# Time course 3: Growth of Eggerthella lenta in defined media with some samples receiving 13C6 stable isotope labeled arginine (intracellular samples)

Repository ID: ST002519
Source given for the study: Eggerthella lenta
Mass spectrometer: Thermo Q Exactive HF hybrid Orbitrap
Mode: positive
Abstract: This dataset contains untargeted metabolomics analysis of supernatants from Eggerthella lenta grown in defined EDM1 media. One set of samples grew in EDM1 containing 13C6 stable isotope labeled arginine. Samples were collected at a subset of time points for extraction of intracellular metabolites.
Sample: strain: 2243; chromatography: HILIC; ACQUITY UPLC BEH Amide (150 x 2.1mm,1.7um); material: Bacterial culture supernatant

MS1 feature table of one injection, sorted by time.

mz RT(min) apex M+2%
140.1435 3.50 4.6e4 -
159.9731 3.50 4.3e4 -
214.2110 3.50 4.1e4 -
215.1051 3.50 1.1e5 -
77.9989 3.50 4.4e4 -
64.0160 3.50 4.4e4 -
244.8668 3.50 4.3e4 -
238.2275 3.50 4.2e4 -
99.0136 3.52 5.5e4 -
141.9535 3.52 1.6e5 -
139.9953 3.52 4.4e4 -
214.0671 3.53 2.1e5 -
366.7981 3.53 4.4e4 -
214.0638 3.55 1.2e5 -
214.1191 3.55 8.6e4 -
110.5219 3.55 5.6e4 -
214.2050 3.58 5.1e4 -
198.1948 3.59 8.3e4 -
214.1499 3.60 2.3e5 -
142.0040 3.60 1.7e5 -
214.0545 3.60 6.9e4 -
182.9977 3.60 6.3e4 -
196.2227 3.60 5.6e4 -
99.9692 3.60 4.8e4 -
88.1122 3.62 4.0e5 -
182.9777 3.62 1.3e5 -
156.1385 3.63 3.8e5 -
223.0544 3.63 5.8e4 -
150.0551 3.63 5.5e4 -
214.2114 3.63 5.0e4 -
187.9814 3.63 4.3e4 -
141.9524 3.64 1.8e5 -
214.1156 3.64 1.5e5 -
214.1395 3.64 5.0e4 -
146.0965 3.64 4.4e4 -
313.1435 3.64 4.3e4 -
182.9760 3.65 1.5e5 -
137.1075 3.65 8.0e4 -
182.9729 3.65 5.2e4 -
253.1916 3.66 1.3e5 -
197.1680 3.66 8.8e4 -
338.3420 3.66 7.5e4 -
196.1197 3.66 7.2e4 -
228.0082 3.66 4.1e4 -
229.1999 3.67 4.4e4 -
123.0918 3.67 4.3e4 -
215.1042 3.68 8.7e4 -
258.8861 3.68 4.5e4 -
218.1537 3.69 6.6e4 -
184.9895 3.73 6.5e4 -
214.1502 3.74 1.8e5 -
215.1037 3.74 9.6e4 -
228.2324 3.74 5.9e4 -
98.5121 3.75 7.4e5 -
214.0314 3.75 2.9e5 -
196.1797 3.75 2.1e5 -
197.1677 3.75 9.7e4 -
182.9395 3.75 5.0e4 -
196.2229 3.75 4.5e4 -
238.2274 3.75 4.1e4 -
214.9773 3.76 9.7e4 -
213.2076 3.76 9.5e4 -
359.9104 3.76 7.9e4 -
320.2796 3.76 5.1e4 -
459.8350 3.76 4.5e4 -
213.9801 3.77 2.2e5 -
182.9757 3.77 1.4e5 -
255.0062 3.77 9.4e4 -
151.0966 3.77 5.7e4 -
215.1088 3.77 5.6e4 -
132.0988 3.77 4.2e4 -
140.9667 3.77 4.2e4 -
320.8844 3.81 4.4e4 -
212.1649 3.81 4.4e4 -
168.9198 3.81 4.5e4 -
198.1960 3.82 9.4e4 -
214.0603 3.83 8.8e4 -
99.0135 3.83 4.7e4 -
213.1606 3.83 4.5e4 -
214.1493 3.84 2.2e5 -
214.0397 3.85 6.5e4 -
208.1699 3.85 5.9e4 -
460.2697 3.85 4.2e4 -
243.2075 3.86 1.4e5 -
214.0346 3.87 3.3e5 -
196.1198 3.87 7.7e4 -
214.1328 3.87 7.5e4 -
234.1153 3.87 5.0e4 -
99.9691 3.87 4.5e4 -
193.1056 3.89 5.6e4 -
77.9988 3.90 4.2e4 -
214.0671 3.91 1.8e5 -
233.1219 3.91 5.5e4 -
99.0136 3.91 5.5e4 -
214.1089 3.92 3.0e5 -
214.1459 3.92 3.0e5 -
214.0537 3.92 7.9e4 -
217.0980 3.92 6.1e4 -
179.0643 3.92 4.6e4 -
192.1020 3.93 2.4e5 -
226.2168 3.93 2.3e5 -
196.1560 3.93 1.1e5 -
196.1869 3.93 6.7e4 -
355.8768 3.93 4.9e4 -
214.1237 3.94 8.4e4 -
99.0136 3.95 5.4e4 -
215.1088 3.95 5.4e4 -
214.0380 3.96 8.9e4 -
441.7886 3.97 1.3e5 -
196.1835 3.97 1.1e5 -
196.1528 3.97 8.9e4 -
182.9978 3.97 7.0e4 -
197.0014 3.97 5.8e4 -
313.1436 3.97 4.9e4 -
77.0390 3.97 6.1e5 -
140.1072 3.97 4.0e5 -
214.1123 3.97 1.8e5 -
141.9530 3.97 1.6e5 -
197.1680 3.97 1.2e5 -
214.0460 3.97 7.2e4 -
407.8231 3.98 4.5e4 -
214.1190 4.00 9.0e4 -
218.0911 4.00 5.7e4 -
442.2899 4.00 5.4e4 -
432.2383 4.00 4.2e4 -
214.0310 4.01 3.2e5 -
196.1804 4.01 2.2e5 -
144.9890 4.01 7.5e4 -
494.8125 4.01 4.9e4 -
304.2846 4.01 4.2e4 -
196.1615 4.01 2.9e5 -
198.1769 4.01 2.8e5 -
162.0585 4.01 2.1e5 -
114.1279 4.01 1.9e5 -
99.5124 4.01 1.9e5 -
73.0762 4.01 1.7e5 -
128.1072 4.01 9.8e4 -
214.0568 4.01 6.7e4 -
331.9158 4.01 6.0e4 -
246.2427 4.01 5.3e4 -
176.1438 4.01 5.0e4 -
214.2109 4.01 4.9e4 -
213.9742 4.01 4.8e4 -
223.0544 4.01 4.6e4 -
143.1181 4.01 4.1e4 -
88.0758 4.02 4.2e5 -
214.0705 4.02 3.3e5 -
408.7879 4.02 5.9e4 -
99.0138 4.02 4.9e4 -
300.2020 4.02 4.5e4 -
336.3114 4.02 4.4e4 -
87.0918 4.04 7.3e5 -
144.1021 4.04 6.1e5 -
214.0504 4.04 6.7e4 -
190.1436 4.04 1.3e5 -
184.9895 4.04 7.7e4 -
215.1052 4.05 1.1e5 -
198.1957 4.05 9.1e4 -
214.1262 4.05 6.1e4 -
141.9287 4.05 5.3e4 -
196.2227 4.05 4.8e4 -
350.3271 4.05 4.4e4 -
214.0343 4.06 2.5e5 -
142.0039 4.06 1.4e5 -
278.1857 4.06 6.5e4 -
260.2589 4.06 5.2e4 -
214.2044 4.09 4.8e4 -
118.0689 4.10 4.6e4 -
77.0390 4.12 5.9e5 -
196.0969 4.12 4.6e4 -
214.0495 4.14 5.4e4 -
159.0268 4.16 5.8e4 -
214.1192 4.17 8.9e4 -
214.0570 4.17 8.4e4 -
246.2429 4.17 5.6e4 -
99.0136 4.17 5.4e4 -
196.1490 4.17 4.7e4 -
214.1123 4.17 2.1e5 -
111.0918 4.17 1.9e5 -
142.0039 4.17 1.6e5 -
215.1038 4.17 1.0e5 -
449.8146 4.17 5.0e4 -
176.1439 4.17 5.0e4 -
482.4058 4.17 4.4e4 -
239.1758 4.18 4.8e5 -
198.1770 4.18 2.9e5 -
170.1177 4.18 7.2e4 -
220.1703 4.18 6.4e4 -
231.1303 4.18 6.4e4 -
228.2328 4.18 5.5e4 -
77.0390 4.19 5.9e5 -
214.0352 4.19 2.6e5 -
214.0674 4.19 1.8e5 -
213.2080 4.19 9.5e4 -
247.0399 4.19 4.9e4 -
334.2155 4.19 4.6e4 -
164.1072 4.19 4.4e4 -
60.0575 4.19 4.2e4 -
90.0736 4.20 7.0e5 -
152.0934 4.20 3.9e5 -
